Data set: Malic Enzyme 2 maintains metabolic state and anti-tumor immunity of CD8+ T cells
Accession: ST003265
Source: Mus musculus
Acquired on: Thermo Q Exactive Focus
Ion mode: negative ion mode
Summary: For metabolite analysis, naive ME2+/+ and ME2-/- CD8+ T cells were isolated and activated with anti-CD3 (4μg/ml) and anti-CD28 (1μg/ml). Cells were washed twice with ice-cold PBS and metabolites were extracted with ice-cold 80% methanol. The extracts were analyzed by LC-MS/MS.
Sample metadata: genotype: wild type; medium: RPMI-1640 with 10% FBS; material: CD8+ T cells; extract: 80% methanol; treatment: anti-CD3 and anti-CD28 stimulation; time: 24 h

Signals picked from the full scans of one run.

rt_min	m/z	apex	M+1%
2.86	283.229	1.4e5	-
2.88	80.917	7.4e5	-
2.88	293.176	2.8e5	-
2.88	295.228	2.2e5	-
2.89	271.228	7.4e5	16
2.89	333.078	5.6e5	27
2.89	273.030	1.7e5	-
2.91	239.068	1.8e5	-
2.91	134.895	1.6e5	-
2.92	523.006	2.6e5	-
2.92	295.228	1.7e5	-
2.94	74.007	2.3e6	-
2.94	78.919	7.1e5	-
2.94	355.074	6.0e5	26
2.94	353.198	2.7e5	-
2.94	223.022	2.3e5	-
2.94	391.051	1.7e5	-
2.94	689.174	1.6e5	-
2.95	418.070	1.8e6	15
2.95	415.096	1.0e6	23
2.95	396.088	1.0e6	24
2.95	158.061	5.5e5	-
2.95	503.048	3.8e5	-
2.95	171.060	3.7e5	-
2.95	667.192	3.5e5	-
2.95	221.119	3.0e5	-
2.95	588.025	2.8e5	-
2.95	146.961	1.9e5	-
2.95	117.035	1.9e5	-
2.95	531.274	1.6e5	-
2.95	193.049	1.6e5	-
2.95	555.274	1.5e5	-
2.95	334.090	1.3e5	-
2.97	417.075	2.4e5	-
2.97	507.274	2.3e5	-
2.97	99.926	2.2e5	-
2.97	121.041	1.8e5	-
2.97	243.197	1.4e5	-
2.98	80.917	8.8e5	-
2.98	315.255	4.8e5	-
2.98	214.145	2.0e5	-
2.98	80.965	1.8e5	-
2.98	311.223	1.5e5	-
3.00	143.108	2.3e6	10
3.00	255.114	1.1e6	19
3.00	163.077	1.1e6	13
3.00	313.239	3.4e5	-
3.00	91.022	2.4e5	-
3.00	213.150	2.1e5	-
3.00	227.166	1.8e5	-
3.02	121.030	1.6e6	-
3.02	213.027	1.1e6	-
3.02	129.092	7.7e5	-
3.02	764.525	6.1e5	52
3.02	165.041	6.1e5	-
3.02	432.313	3.9e5	-
3.02	185.119	3.8e5	-
3.02	722.515	3.6e5	54
3.02	279.922	3.6e5	-
3.02	404.267	2.8e5	-
3.02	199.134	2.8e5	-
3.02	253.145	2.5e5	-
3.02	149.061	2.5e5	-
3.02	225.008	2.3e5	-
3.02	285.208	2.2e5	-
3.02	241.051	2.2e5	-
3.02	149.010	2.1e5	-
3.02	209.155	2.1e5	-
3.02	736.494	1.9e5	-
3.02	84.009	1.8e5	-
3.02	98.025	1.6e5	-
3.02	431.318	1.5e5	-
3.02	176.072	1.5e5	-
3.02	183.103	1.4e5	-
3.03	838.562	1.8e6	59
3.03	890.594	1.2e6	61
3.03	229.135	1.1e6	-
3.03	916.610	1.1e6	54
3.03	270.208	1.1e6	-
3.03	171.103	1.1e6	-
3.03	892.609	1.0e6	56
3.03	812.547	9.7e5	49
3.03	115.077	9.0e5	-
3.03	888.578	7.2e5	72
3.03	738.510	6.2e5	55
3.03	914.594	5.1e5	61
3.03	826.562	4.7e5	52
3.03	265.075	4.7e5	-
3.03	267.091	4.1e5	-
3.03	852.614	3.8e5	42
3.03	329.234	3.6e5	-
3.03	93.398	3.2e5	-
3.03	256.192	3.1e5	-
3.03	912.578	3.1e5	66
3.03	233.094	3.0e5	-
3.03	862.562	2.9e5	-
3.03	826.599	2.8e5	62
3.03	287.223	2.3e5	-
3.03	376.308	2.0e5	-
3.03	293.646	1.9e5	-
3.03	211.011	1.9e5	-
3.03	344.245	1.8e5	-
3.03	239.067	1.7e5	-
3.03	721.483	1.7e5	-
3.03	327.218	1.6e5	-
3.03	96.288	1.6e5	-
3.03	93.509	1.4e5	-
3.03	922.581	1.3e5	-
3.05	816.578	1.9e6	47
3.05	790.562	1.2e6	48
3.05	842.557	8.9e5	51
3.05	814.563	7.5e5	47
3.05	788.547	5.5e5	48
3.05	766.541	5.5e5	60
3.05	348.276	3.9e5	-
3.05	226.182	3.6e5	-
3.05	868.573	3.5e5	-
3.05	852.578	3.5e5	49
3.05	762.531	3.0e5	-
3.05	329.095	2.6e5	-
3.05	389.116	2.5e5	-
3.05	764.546	2.2e5	-
3.05	850.599	2.1e5	-
3.05	854.594	1.9e5	-
3.05	780.557	1.5e5	-
3.05	798.567	1.3e5	-
3.06	464.316	1.6e6	30
3.06	370.109	5.0e5	-
3.06	175.116	4.2e5	-
3.06	462.300	2.9e5	-
3.06	131.072	1.5e5	-
3.06	204.067	1.4e5	-
3.06	818.557	1.4e5	-
3.06	568.270	1.4e5	-
3.08	759.568	4.2e5	-
3.08	526.167	3.9e5	-
3.08	528.311	3.9e5	25
3.08	524.280	3.8e5	-
3.08	599.322	2.8e5	-
3.08	526.296	2.1e5	-
3.08	351.103	1.9e5	-
3.08	492.347	1.8e5	-
3.09	448.308	2.0e6	24
3.09	508.342	2.0e6	30
3.09	478.295	1.3e6	29
3.09	391.286	1.2e6	23
3.09	506.326	7.1e5	25
3.09	584.359	7.1e5	24
3.09	500.279	6.4e5	32
3.09	619.290	5.6e5	39
3.09	602.348	5.3e5	-
3.09	101.061	5.3e5	-
3.09	437.268	5.1e5	-
3.09	209.046	4.4e5	-
3.09	608.395	3.9e5	-
3.09	606.380	3.7e5	-
3.09	630.380	2.9e5	31
3.09	604.364	2.8e5	-
3.09	466.331	2.8e5	-
3.09	264.158	2.2e5	-
3.09	463.284	2.1e5	-
3.09	279.082	2.0e5	-
3.09	476.279	1.9e5	-
3.09	628.364	1.8e5	-
3.09	502.294	1.8e5	-
3.09	466.295	1.8e5	-
3.09	562.314	1.6e5	-
3.09	514.286	1.6e5	-
3.09	532.342	1.5e5	-
3.09	522.358	1.5e5	-
3.09	558.335	1.4e5	-
3.09	566.348	1.4e5	-
3.09	534.358	1.3e5	-
3.09	492.311	1.3e5	-
3.11	556.327	7.2e5	-
3.11	568.363	6.5e5	29
3.11	74.991	5.9e5	-
3.11	409.237	5.8e5	-
3.11	192.067	4.9e5	-
3.11	228.161	4.8e5	-
3.11	438.300	4.2e5	-
3.11	578.348	3.9e5	-
3.11	540.332	3.6e5	-
3.11	435.253	3.4e5	-
3.11	494.327	2.9e5	-
3.11	75.009	2.5e5	-
3.11	636.351	1.9e5	-
3.11	557.322	1.9e5	-
3.11	761.584	1.9e5	-
3.11	566.384	1.7e5	-
3.11	664.382	1.7e5	-
3.11	504.311	1.5e5	52
3.12	155.002	4.2e5	-
3.12	552.332	2.2e5	-
3.12	540.368	2.1e5	-
3.14	73.030	1.7e6	-
3.14	154.948	5.0e5	-
3.14	194.940	1.9e5	-
3.14	242.104	1.5e5	-
3.14	500.470	1.4e5	-
3.14	197.094	1.4e5	-
3.15	76.970	1.6e6	-
3.15	172.958	1.2e6	-
3.15	108.996	5.9e5	-
3.15	134.973	4.2e5	-
3.15	159.010	3.3e5	-
3.17	176.984	9.7e5	-
3.17	422.329	5.5e5	25
3.17	173.958	1.5e5	-
3.17	121.014	1.5e5	-
3.18	106.041	1.6e6	-
3.18	156.991	2.4e5	-
3.20	196.995	7.1e5	-
3.20	179.038	2.5e5	-
3.20	350.126	1.3e5	-
3.24	181.010	1.5e5	-
3.24	265.152	1.4e5	-
3.26	201.021	3.8e5	13
3.26	228.932	3.3e5	-
3.27	115.040	2.7e5	-
3.27	188.940	2.1e5	-
3.27	157.087	1.6e5	-
3.29	172.958	1.1e6	-
3.29	198.966	1.7e5	-
3.31	99.007	5.4e5	-
3.31	162.960	2.9e5	-
3.31	204.971	2.9e5	-
3.31	292.923	2.2e5	-
3.31	252.931	2.0e5	-
3.31	207.946	1.9e5	-
3.32	126.905	2.0e6	-
3.32	313.910	2.3e5	-
3.32	254.962	2.2e5	-
3.34	358.895	1.6e5	-
3.35	264.552	3.3e5	-
3.35	552.093	1.7e5	31
3.35	376.135	1.3e5	-
3.35	102.056	1.3e5	-
3.37	530.111	1.5e6	25
3.37	454.112	9.4e5	20
3.37	127.002	3.9e5	-
3.37	130.088	1.9e5	-
3.38	174.993	5.0e5	-
3.40	73.030	1.5e6	-
3.40	201.026	7.7e5	8
3.40	189.009	1.7e5	-
3.40	198.893	1.6e5	-
3.40	176.976	1.4e5	-
3.41	152.940	1.4e5	-
3.41	202.988	1.3e5	-
3.41	116.072	1.3e5	-
3.44	116.973	3.9e5	-
3.44	123.902	2.7e5	-
3.44	192.959	2.1e5	-
3.44	169.834	1.4e5	-
3.44	250.835	1.4e5	-
3.46	106.041	1.4e6	-
3.47	130.993	2.1e5	-
3.49	118.970	1.4e5	-
3.50	119.947	1.6e6	-
3.50	121.944	5.4e5	-
3.50	225.927	5.3e5	-
3.50	295.821	2.7e5	-
3.50	293.824	2.0e5	-
3.50	481.053	1.4e5	-
3.50	415.096	1.3e5	-
3.52	167.837	1.4e5	-
3.54	498.291	6.1e5	30
3.54	74.007	3.0e5	-
3.54	391.051	2.7e5	-
3.54	163.077	2.2e5	-
3.55	83.025	1.1e6	-
3.55	289.102	1.0e6	17
3.55	91.030	3.4e5	-
3.55	132.057	3.0e5	-
3.55	97.041	2.4e5	-
3.55	418.070	2.1e5	-
3.55	105.046	1.4e5	-
3.55	130.041	1.3e5	-
3.57	229.135	3.8e5	15
3.57	370.109	1.8e5	16
3.57	270.208	1.6e5	-
3.57	365.072	1.4e5	-
3.57	165.895	1.4e5	-
3.57	309.109	1.4e5	-
3.58	73.030	1.2e6	-
3.58	134.895	1.0e6	-
3.58	121.944	6.9e5	-
3.58	158.061	6.1e5	11
3.58	391.286	3.9e5	26
3.58	136.892	3.6e5	-
3.58	396.088	3.5e5	17
3.60	119.947	1.8e6	-
3.60	369.069	1.7e5	-
3.60	265.075	1.6e5	-
3.60	326.760	1.5e5	-
3.60	198.908	1.3e5	-
3.61	268.801	6.8e5	-
3.61	480.311	6.6e5	25
3.61	266.804	4.6e5	-
3.61	308.116	4.5e5	-
3.61	270.799	4.4e5	-
3.61	152.884	2.9e5	-
3.61	452.279	2.8e5	-
3.61	208.846	2.7e5	-
3.61	255.114	2.3e5	-
3.61	436.285	2.2e5	-
3.61	351.103	1.6e5	-
3.61	209.046	1.6e5	-
3.61	284.775	1.6e5	-
3.61	173.886	1.4e5	-
3.63	343.090	3.5e5	18
3.63	150.887	2.9e5	-
3.63	210.843	2.7e5	-
3.63	171.889	1.8e5	-
3.63	582.379	1.8e5	-
3.63	272.796	1.6e5	-
3.63	170.997	1.5e5	-
3.63	212.840	1.4e5	-
3.64	448.308	9.6e5	33
3.64	554.348	2.2e5	42
3.64	74.025	1.5e5	-
3.66	73.030	1.2e6	-
3.66	106.041	1.1e6	-
3.66	192.067	8.1e5	11
3.66	228.161	3.4e5	-
3.66	72.943	2.8e5	-
3.66	376.135	2.7e5	20
3.66	279.081	2.6e5	-
3.66	176.039	1.8e5	-
3.66	108.979	1.5e5	-
3.66	197.032	1.5e5	-
3.67	454.112	1.7e6	17
3.67	182.930	7.9e5	12
3.67	264.552	3.5e5	-
3.67	178.051	3.3e5	-
3.67	208.935	2.9e5	-
3.67	96.970	2.8e5	-
3.69	144.870	4.0e5	-
3.69	157.909	1.4e5	-
3.70	146.867	3.8e5	-
3.70	155.911	1.7e5	-
3.89	106.041	7.9e5	-
4.07	106.041	7.0e5	-
4.24	140.976	1.9e6	-
4.29	248.080	5.0e5	-
4.30	325.185	4.1e5	-
4.32	70.946	2.1e6	-
4.33	126.905	5.0e5	-
4.33	279.929	1.3e5	-
4.33	248.582	1.3e5	-
4.36	195.977	1.9e6	-
4.42	106.041	1.2e6	-
4.42	83.025	6.4e5	-
4.42	311.169	3.4e5	-
4.47	195.976	2.1e6	-
4.52	839.247	1.4e5	-
4.56	892.566	1.4e5	72
4.56	599.974	1.3e5	-
4.59	839.658	1.3e5	-
4.64	106.041	8.1e5	-
4.65	866.551	1.7e5	64
4.65	598.975	1.3e5	-
4.67	868.567	2.3e5	52
4.70	842.550	7.9e5	57
4.70	845.570	2.1e5	-
4.72	339.201	2.7e5	-
4.73	106.041	1.1e6	-
4.73	840.534	3.3e5	66
4.73	866.593	2.9e5	54
4.75	868.608	1.7e5	-
4.76	816.534	1.7e6	-
4.76	819.532	2.4e5	-
4.76	846.560	1.4e5	55
4.78	840.578	5.3e5	53
4.78	814.518	2.2e5	42
4.79	844.566	3.9e5	-
4.79	766.541	2.4e5	-
4.81	817.537	8.5e5	-
4.81	818.529	4.9e5	-
4.91	818.551	3.0e5	52
4.96	792.534	5.8e5	46
4.97	816.577	1.9e5	55
4.99	731.004	1.4e5	-
5.02	794.551	2.8e5	43
5.03	766.518	3.7e5	46
5.03	499.978	2.1e5	-
5.05	891.256	1.7e5	-
5.06	603.667	1.4e5	-
5.08	597.977	1.4e5	-
5.10	179.989	2.8e5	-
5.16	498.291	1.4e5	-
5.17	839.658	1.6e5	-
5.19	83.025	8.9e5	-
5.19	819.674	1.3e5	-
5.22	111.020	1.7e5	-
5.26	865.508	1.4e5	-
5.29	875.264	1.4e5	-
5.32	519.322	1.4e5	-
5.34	838.340	1.3e5	-
